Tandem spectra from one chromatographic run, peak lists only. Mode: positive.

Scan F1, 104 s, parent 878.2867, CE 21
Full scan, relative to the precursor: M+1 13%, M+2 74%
|m/z|intensity|
|:-:|:-:|
|95.9599|10|
|112.8957|77|
|114.1201|7|
|114.8931|19|
|134.0136|7|
|145.0222|7|
|321.2254|8|
|360.3260|8|
|835.7843|9|
|878.2869|100|

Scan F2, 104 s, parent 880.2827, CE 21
|m/z|intensity|
|:-:|:-:|
|112.8956|73|
|114.8929|37|
|188.9918|13|
|196.0135|11|
|458.7711|13|
|498.5883|19|
|880.2828|100|

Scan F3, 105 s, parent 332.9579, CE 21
|m/z|intensity|
|:-:|:-:|
|53.9793|5|
|59.9102|5|
|88.0567|5|
|203.0856|5|
|228.9652|5|
|276.9862|53|
|291.0017|100|
|309.0128|13|
|332.9582|23|

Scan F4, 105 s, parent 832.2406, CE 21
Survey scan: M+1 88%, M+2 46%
|m/z|intensity|
|:-:|:-:|
|112.8958|15|
|143.0864|5|
|221.0847|13|
|239.0944|12|
|255.2384|5|
|281.0519|14|
|299.0616|20|
|355.0703|52|
|359.0285|6|
|415.0361|10|
|426.1051|6|
|832.2400|100|

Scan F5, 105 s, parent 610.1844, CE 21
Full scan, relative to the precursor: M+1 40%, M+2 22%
|m/z|intensity|
|:-:|:-:|
|92.0531|7|
|107.9752|7|
|112.8956|31|
|114.8925|8|
|160.8008|8|
|189.9152|7|
|221.0847|16|
|222.0491|7|
|237.7438|7|
|281.0513|11|
|299.0620|16|
|337.1764|8|
|340.3156|7|
|355.0696|75|
|356.0700|10|
|445.0758|8|
|610.1833|100|

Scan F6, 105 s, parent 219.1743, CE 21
|m/z|intensity|
|:-:|:-:|
|56.9411|5|
|134.9603|5|
|162.1369|5|
|163.0762|5|
|166.0042|5|
|205.0004|7|
|219.1744|100|

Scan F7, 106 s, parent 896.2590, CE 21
|m/z|intensity|
|:-:|:-:|
|112.8957|91|
|114.8931|54|
|167.9120|14|
|188.0480|14|
|320.7167|15|
|442.9731|16|
|896.2549|100|

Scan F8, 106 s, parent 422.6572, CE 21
|m/z|intensity|
|:-:|:-:|
|53.9923|16|
|72.0413|17|
|79.9928|16|
|82.9073|17|
|88.1122|31|
|112.8959|37|
|114.8930|22|
|203.0849|100|
|206.8738|17|
|209.7633|18|
|233.0782|16|
|296.9571|16|

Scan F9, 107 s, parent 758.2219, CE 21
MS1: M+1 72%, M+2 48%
|m/z|intensity|
|:-:|:-:|
|112.8959|6|
|114.8929|3|
|149.0450|8|
|167.0553|5|
|221.0846|8|
|225.0430|5|
|239.0951|6|
|273.1099|2|
|281.0510|13|
|299.0617|33|
|341.0177|5|
|355.0700|15|
|359.0295|12|
|415.0357|10|
|429.0888|13|
|503.1063|11|
|642.4570|2|
|758.2217|100|

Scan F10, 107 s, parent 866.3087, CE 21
|m/z|intensity|
|:-:|:-:|
|112.8958|72|
|114.8928|46|
|261.2143|20|
|559.9258|26|
|866.3049|100|

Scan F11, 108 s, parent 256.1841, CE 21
|m/z|intensity|
|:-:|:-:|
|53.9115|2|
|142.8874|2|
|194.0093|10|
|203.0853|11|
|233.8457|2|
|256.1842|100|

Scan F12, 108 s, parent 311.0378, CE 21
|m/z|intensity|
|:-:|:-:|
|88.9887|77|
|135.9846|80|
|156.0469|67|
|176.0987|79|
|237.1131|100|

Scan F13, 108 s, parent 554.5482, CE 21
|m/z|intensity|
|:-:|:-:|
|62.0344|15|
|93.9728|13|
|110.0651|15|
|112.8959|48|
|114.8926|16|
|203.0854|100|
|304.7429|21|
|367.0555|16|
|420.9134|14|
|422.6583|21|

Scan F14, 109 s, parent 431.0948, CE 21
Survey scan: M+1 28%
|m/z|intensity|
|:-:|:-:|
|60.9839|2|
|98.9843|3|
|117.8488|2|
|170.2176|1|
|181.0647|4|
|210.9500|2|
|273.0913|4|
|274.0990|18|
|431.0945|100|

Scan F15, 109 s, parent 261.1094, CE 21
|m/z|intensity|
|:-:|:-:|
|62.9134|3|
|76.0911|3|
|112.8958|5|
|135.0809|4|
|180.9984|3|
|261.1100|100|

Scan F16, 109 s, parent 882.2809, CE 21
|m/z|intensity|
|:-:|:-:|
|112.8959|60|
|114.8930|15|
|121.8845|12|
|166.2167|13|
|203.0849|100|
|701.9420|11|
|776.3483|14|
|882.2787|65|

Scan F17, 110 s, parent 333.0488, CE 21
|m/z|intensity|
|:-:|:-:|
|202.0898|11|
|276.9857|58|
|291.0018|100|
|309.0115|7|
|333.0486|100|

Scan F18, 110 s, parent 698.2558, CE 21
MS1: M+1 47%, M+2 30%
|m/z|intensity|
|:-:|:-:|
|112.8958|25|
|115.0378|19|
|129.9345|20|
|168.9660|16|
|221.0841|53|
|225.0426|27|
|239.0950|41|
|295.1040|51|
|298.3225|18|
|369.1221|48|
|416.8774|19|
|426.8914|17|
|449.7799|17|
|698.2521|100|

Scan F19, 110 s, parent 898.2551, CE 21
|m/z|intensity|
|:-:|:-:|
|112.8958|79|
|114.8932|24|
|244.9322|16|
|306.7417|24|
|421.8649|20|
|513.2430|17|
|525.7696|18|
|898.2535|100|

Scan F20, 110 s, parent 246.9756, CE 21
|m/z|intensity|
|:-:|:-:|
|112.8955|37|
|220.0110|34|
|232.7857|30|
|233.0324|100|

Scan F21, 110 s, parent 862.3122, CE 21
|m/z|intensity|
|:-:|:-:|
|111.9884|13|
|112.8954|73|
|113.1413|13|
|114.8929|19|
|197.7850|13|
|384.3763|13|
|421.3859|12|
|494.0525|13|
|513.7883|13|
|862.3120|100|

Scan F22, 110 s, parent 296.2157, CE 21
|m/z|intensity|
|:-:|:-:|
|107.1380|5|
|125.1075|16|
|203.0851|11|
|207.1859|32|
|296.2156|100|

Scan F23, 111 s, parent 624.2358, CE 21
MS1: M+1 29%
|m/z|intensity|
|:-:|:-:|
|131.9207|46|
|203.0847|70|
|221.0845|62|
|239.0949|84|
|295.1034|49|
|300.0993|40|
|369.1216|68|
|624.2332|100|

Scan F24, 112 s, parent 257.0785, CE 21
|m/z|intensity|
|:-:|:-:|
|55.0746|35|
|69.0221|34|
|80.9481|35|
|114.8933|30|
|116.9591|30|
|150.1768|33|
|205.9916|40|
|219.7533|32|
|240.9383|30|
|257.0789|100|

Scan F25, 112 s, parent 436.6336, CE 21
|m/z|intensity|
|:-:|:-:|
|186.7651|65|
|203.0852|100|
|258.3438|59|
|318.9626|64|
|436.6314|80|

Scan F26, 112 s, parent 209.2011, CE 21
|m/z|intensity|
|:-:|:-:|
|47.9738|2|
|71.0686|2|
|84.9651|2|
|99.0327|2|
|149.0234|3|
|191.0698|2|
|191.1430|3|
|209.2012|100|

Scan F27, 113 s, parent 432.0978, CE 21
|m/z|intensity|
|:-:|:-:|
|62.9196|7|
|122.8432|7|
|218.2499|7|
|275.1029|16|
|292.9308|6|
|339.2188|6|
|406.4915|7|
|415.2533|8|
|432.0978|100|

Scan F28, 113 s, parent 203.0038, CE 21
|m/z|intensity|
|:-:|:-:|
|48.0369|4|
|88.9780|4|
|96.0809|4|
|150.0608|4|
|172.9927|8|
|184.9930|12|
|188.9876|13|
|203.0039|100|

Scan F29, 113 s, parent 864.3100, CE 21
|m/z|intensity|
|:-:|:-:|
|112.8957|47|
|114.8932|39|
|114.8983|19|
|177.1484|23|
|185.1819|17|
|203.0695|31|
|603.0481|22|
|864.3072|100|

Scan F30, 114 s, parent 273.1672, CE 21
|m/z|intensity|
|:-:|:-:|
|203.0851|20|
|273.1671|100|

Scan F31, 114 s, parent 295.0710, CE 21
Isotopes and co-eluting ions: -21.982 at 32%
|m/z|intensity|
|:-:|:-:|
|126.0065|23|
|221.1175|29|
|290.0859|22|
|295.0673|100|

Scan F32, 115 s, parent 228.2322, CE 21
|m/z|intensity|
|:-:|:-:|
|71.0530|5|
|101.9842|4|
|181.2046|5|
|193.1589|5|
|216.0406|20|
|217.0385|6|
|228.2323|100|

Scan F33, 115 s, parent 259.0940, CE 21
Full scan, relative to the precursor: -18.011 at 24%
|m/z|intensity|
|:-:|:-:|
|55.0524|8|
|135.8810|8|
|143.1625|8|
|163.8792|8|
|215.0402|19|
|217.0186|10|
|227.0398|11|
|245.0507|100|
|259.0950|38|

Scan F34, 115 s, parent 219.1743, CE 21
|m/z|intensity|
|:-:|:-:|
|143.9744|4|
|172.1503|4|
|201.9793|5|
|205.0006|11|
|219.1742|100|

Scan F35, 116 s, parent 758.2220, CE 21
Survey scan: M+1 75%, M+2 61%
|m/z|intensity|
|:-:|:-:|
|112.8957|6|
|149.0450|6|
|167.0553|5|
|180.8003|2|
|221.0847|7|
|225.0430|5|
|239.0952|8|
|281.0513|9|
|293.9613|2|
|295.1039|3|
|299.0617|32|
|341.0183|5|
|355.0700|8|
|359.0295|12|
|415.0374|13|
|429.0882|15|
|503.1080|13|
|758.2217|100|

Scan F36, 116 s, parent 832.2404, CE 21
|m/z|intensity|
|:-:|:-:|
|94.9102|4|
|110.9038|5|
|112.8958|16|
|178.0501|5|
|203.0853|28|
|221.0842|10|
|281.0526|7|
|285.0090|5|
|299.0623|16|
|355.0699|57|
|359.0288|10|
|373.1961|5|
|415.0368|7|
|429.0893|8|
|832.2411|100|

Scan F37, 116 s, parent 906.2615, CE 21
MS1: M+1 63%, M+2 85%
|m/z|intensity|
|:-:|:-:|
|98.9202|12|
|101.9643|12|
|112.8958|42|
|270.3355|12|
|281.0516|12|
|289.8577|11|
|355.0699|25|
|359.0298|18|
|360.1341|12|
|368.1661|12|
|429.0866|22|
|435.4037|11|
|461.9215|11|
|476.7132|11|
|906.2561|100|

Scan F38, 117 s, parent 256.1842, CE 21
|m/z|intensity|
|:-:|:-:|
|125.1072|2|
|194.0095|11|
|203.0849|10|
|256.1842|100|

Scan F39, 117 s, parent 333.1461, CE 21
|m/z|intensity|
|:-:|:-:|
|68.0658|4|
|141.0552|3|
|152.9832|4|
|188.8481|3|
|203.0853|27|
|246.9745|6|
|258.9747|4|
|275.0071|7|
|276.9861|55|
|277.9853|5|
|287.0059|4|
|291.0018|100|
|292.0021|5|
|294.9961|6|
|305.0170|8|
|309.0114|8|
|333.1461|10|

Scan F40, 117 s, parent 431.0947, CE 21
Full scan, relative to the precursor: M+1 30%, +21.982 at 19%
|m/z|intensity|
|:-:|:-:|
|66.9889|2|
|83.9511|2|
|98.9841|7|
|149.0988|1|
|152.0263|2|
|181.0640|2|
|234.1504|2|
|273.0906|3|
|274.0992|21|
|315.7612|2|
|320.9173|2|
|332.0134|2|
|361.0246|2|
|431.0945|100|

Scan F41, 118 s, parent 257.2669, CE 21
|m/z|intensity|
|:-:|:-:|
|208.2110|2|
|257.2669|100|

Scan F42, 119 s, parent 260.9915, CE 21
|m/z|intensity|
|:-:|:-:|
|80.1146|97|
|148.0727|100|
|150.0346|85|
|180.9826|96|
|259.1140|100|

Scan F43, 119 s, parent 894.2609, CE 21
|m/z|intensity|
|:-:|:-:|
|112.8959|69|
|114.8929|31|
|203.0852|100|
|373.6613|16|
|574.5624|14|
|576.4117|14|
|581.5204|13|
|894.2605|56|

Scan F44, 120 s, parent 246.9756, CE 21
|m/z|intensity|
|:-:|:-:|
|78.8797|17|
|112.8956|36|
|233.0308|100|

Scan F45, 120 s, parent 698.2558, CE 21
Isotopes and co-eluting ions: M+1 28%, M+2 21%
|m/z|intensity|
|:-:|:-:|
|112.8959|41|
|149.0450|22|
|167.9407|13|
|202.0899|21|
|221.0846|40|
|225.0425|17|
|239.0952|26|
|246.9100|17|
|295.1034|24|
|299.0626|14|
|369.1216|42|
|506.2971|14|
|698.2576|100|

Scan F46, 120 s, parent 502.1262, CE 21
|m/z|intensity|
|:-:|:-:|
|59.0491|24|
|60.0175|14|
|60.0697|15|
|77.0879|15|
|110.9562|15|
|112.8958|22|
|203.0857|100|
|222.2106|15|
|237.7619|16|

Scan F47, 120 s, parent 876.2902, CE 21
|m/z|intensity|
|:-:|:-:|
|91.9621|19|
|112.8957|100|
|114.8929|37|
|154.8715|16|
|158.8842|15|
|191.1342|15|
|202.0901|23|
|304.7412|16|
|308.6850|16|
|330.9597|17|
|414.0762|16|
|471.0888|16|
|858.0820|18|
|876.2932|81|

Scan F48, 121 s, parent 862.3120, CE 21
|m/z|intensity|
|:-:|:-:|
|90.0900|16|
|112.8957|72|
|114.8932|29|
|137.9641|14|
|148.0204|12|
|155.1095|14|
|203.0855|98|
|227.8816|14|
|261.7644|16|
|304.7425|17|
|406.3188|15|
|441.2007|14|
|630.9663|15|
|675.7668|13|
|862.3131|100|

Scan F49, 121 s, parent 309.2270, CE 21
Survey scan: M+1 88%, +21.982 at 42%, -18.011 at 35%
|m/z|intensity|
|:-:|:-:|
|59.0492|100|
|114.8929|36|
|117.0914|29|
|174.0583|42|
|193.9572|31|
|221.1163|53|
|309.2255|62|

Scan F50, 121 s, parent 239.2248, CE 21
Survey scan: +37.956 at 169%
|m/z|intensity|
|:-:|:-:|
|89.0597|28|
|102.1277|100|
|133.0859|39|
|230.8527|9|

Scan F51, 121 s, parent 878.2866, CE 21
|m/z|intensity|
|:-:|:-:|
|92.0680|16|
|112.8957|100|
|114.8925|18|
|119.1062|15|
|144.9058|16|
|745.0542|18|
|878.2855|71|

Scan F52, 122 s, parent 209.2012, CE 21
|m/z|intensity|
|:-:|:-:|
|125.0960|2|
|135.0803|2|
|149.0235|5|
|149.0966|2|
|151.1115|2|
|152.1971|2|
|163.1125|2|
|191.1432|3|
|209.2011|100|

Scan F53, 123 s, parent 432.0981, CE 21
|m/z|intensity|
|:-:|:-:|
|95.1185|7|
|99.0984|6|
|203.0860|35|
|210.9500|6|
|237.0633|5|
|274.0975|7|
|275.1020|14|
|432.0978|100|

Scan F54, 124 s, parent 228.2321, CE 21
|m/z|intensity|
|:-:|:-:|
|52.0107|4|
|56.9969|4|
|98.8572|4|
|107.1300|4|
|175.1478|8|
|198.0312|5|
|203.0853|28|
|216.0405|17|
|228.2322|100|

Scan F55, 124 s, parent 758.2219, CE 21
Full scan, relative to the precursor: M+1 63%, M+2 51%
|m/z|intensity|
|:-:|:-:|
|84.0867|2|
|112.8957|5|
|129.8236|2|
|149.0450|9|
|221.0844|6|
|225.0437|3|
|226.0262|2|
|239.0949|4|
|281.0512|12|
|299.0618|21|
|341.0180|6|
|355.0696|12|
|359.0282|13|
|415.0366|15|
|429.0897|10|
|502.3926|3|
|503.1071|13|
|758.2212|100|

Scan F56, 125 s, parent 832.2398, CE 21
|m/z|intensity|
|:-:|:-:|
|88.9611|5|
|112.8954|10|
|114.8926|8|
|149.0451|8|
|169.1929|4|
|205.9464|4|
|221.0845|12|
|231.0944|5|
|239.0945|10|
|255.8472|4|
|281.0510|8|
|299.0620|18|
|355.0696|63|
|359.0298|5|
|400.9895|4|
|415.0372|6|
|429.0865|6|
|832.2407|100|

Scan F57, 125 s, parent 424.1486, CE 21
|m/z|intensity|
|:-:|:-:|
|68.9289|88|
|70.1002|97|
|81.8694|94|
|131.0926|76|
|238.2103|88|
|346.9749|100|

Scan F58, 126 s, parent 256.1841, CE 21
|m/z|intensity|
|:-:|:-:|
|80.9479|4|
|82.9449|2|
|88.0757|3|
|194.0091|13|
|256.1840|100|

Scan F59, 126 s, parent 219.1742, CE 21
|m/z|intensity|
|:-:|:-:|
|53.0500|3|
|111.0539|3|
|120.9766|3|
|200.0979|3|
|201.0063|4|
|201.1634|4|
|203.0855|17|
|205.0004|6|
|219.1742|100|

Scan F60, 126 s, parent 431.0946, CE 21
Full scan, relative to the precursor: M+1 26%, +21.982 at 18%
|m/z|intensity|
|:-:|:-:|
|98.9842|6|
|168.1183|3|
|208.9536|4|
|227.8655|2|
|264.2205|2|
|273.0910|3|
|274.0988|17|
|387.3264|2|
|409.9402|2|
|431.0944|100|

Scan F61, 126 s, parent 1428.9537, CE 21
|m/z|intensity|
|:-:|:-:|
|148.0564|73|
|206.8275|72|
|207.8681|76|
|212.9871|87|
|229.2321|100|
|331.7433|80|
|482.0369|70|
|508.5442|85|
|535.6797|89|
|584.3192|88|
|701.3884|92|
|701.5176|79|
|752.5126|79|
|778.3010|75|
|867.3519|73|
|1035.2413|86|
|1097.3407|90|

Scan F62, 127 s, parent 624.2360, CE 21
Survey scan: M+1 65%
|m/z|intensity|
|:-:|:-:|
|75.0192|24|
|75.0896|25|
|112.8958|35|
|143.9551|27|
|200.9843|22|
|221.0845|44|
|225.0426|30|
|239.0947|40|
|295.1033|55|
|343.8337|25|
|524.5778|27|
|561.0649|26|
|624.2355|100|

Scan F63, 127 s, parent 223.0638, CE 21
|m/z|intensity|
|:-:|:-:|
|68.9589|5|
|75.9055|4|
|99.0442|12|
|149.0234|13|
|177.0934|5|
|205.1585|7|
|207.0330|13|
|208.9583|5|
|223.0635|100|

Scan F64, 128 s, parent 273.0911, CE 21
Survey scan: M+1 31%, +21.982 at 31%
|m/z|intensity|
|:-:|:-:|
|93.0571|4|
|96.9218|5|
|100.0186|5|
|107.0333|5|
|170.0347|4|
|185.0033|4|
|191.2312|4|
|194.8636|3|
|203.0592|4|
|273.0912|100|

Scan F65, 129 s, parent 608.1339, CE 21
|m/z|intensity|
|:-:|:-:|
|71.9184|97|
|85.9334|82|
|112.8958|99|
|126.1259|87|
|158.0508|83|
|312.3020|100|
|487.1487|97|

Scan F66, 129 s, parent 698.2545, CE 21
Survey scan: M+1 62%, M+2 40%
|m/z|intensity|
|:-:|:-:|
|74.0156|17|
|112.8958|38|
|123.1493|15|
|204.8455|14|
|208.2471|14|
|221.0845|63|
|225.0433|27|
|233.1609|15|
|239.0952|43|
|295.1027|47|
|369.1217|48|
|418.3798|16|
|487.4901|15|
|575.6897|17|
|687.6331|18|
|698.2551|100|

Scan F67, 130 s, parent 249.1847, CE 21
|m/z|intensity|
|:-:|:-:|
|80.9479|13|
|102.9980|5|
|161.0963|5|
|203.0856|31|
|232.1335|5|
|249.1838|100|

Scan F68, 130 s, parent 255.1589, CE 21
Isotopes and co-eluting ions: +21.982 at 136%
|m/z|intensity|
|:-:|:-:|
|55.9876|20|
|69.8780|22|
|80.9479|47|
|103.9921|24|
|108.8529|22|
|148.9178|22|
|181.0861|62|
|189.7922|23|
|194.0093|75|
|195.1384|59|
|255.1601|100|

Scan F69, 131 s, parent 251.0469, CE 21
|m/z|intensity|
|:-:|:-:|
|59.0492|9|
|72.0751|7|
|80.9479|11|
|82.0540|7|
|98.9842|44|
|159.1623|7|
|174.9929|11|
|203.0854|38|
|213.9761|8|
|223.0753|10|
|251.0469|100|

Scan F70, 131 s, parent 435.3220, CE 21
|m/z|intensity|
|:-:|:-:|
|61.0744|58|
|73.0962|69|
|77.0583|57|
|80.9912|59|
|95.8664|55|
|194.0264|61|
|251.7815|66|
|318.9427|100|
|329.1449|54|
|334.9943|69|
|346.0997|59|

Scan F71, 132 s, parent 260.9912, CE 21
|m/z|intensity|
|:-:|:-:|
|113.0960|33|
|203.0861|100|

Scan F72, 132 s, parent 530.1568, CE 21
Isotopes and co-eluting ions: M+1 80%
|m/z|intensity|
|:-:|:-:|
|61.8219|15|
|65.5953|21|
|66.8745|16|
|73.9306|17|
|83.7755|18|
|121.5064|16|
|125.2711|16|
|203.0861|100|
|299.5414|15|

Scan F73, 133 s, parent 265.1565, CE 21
|m/z|intensity|
|:-:|:-:|
|93.9702|100|
|116.8734|92|

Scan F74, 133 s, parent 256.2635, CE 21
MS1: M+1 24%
|m/z|intensity|
|:-:|:-:|
|80.9476|1|
|88.0757|1|
|194.0091|3|
|256.2634|100|

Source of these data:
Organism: Homo sapiens; human cytomegalovirus
Instrument: Thermo Orbitrap Exploris 240
Dose: 100 ug/mL
Method: positive mode, reversed phase C18
Time: 72 hours post infection
Material: cultured primary fibroblast cells
Strain: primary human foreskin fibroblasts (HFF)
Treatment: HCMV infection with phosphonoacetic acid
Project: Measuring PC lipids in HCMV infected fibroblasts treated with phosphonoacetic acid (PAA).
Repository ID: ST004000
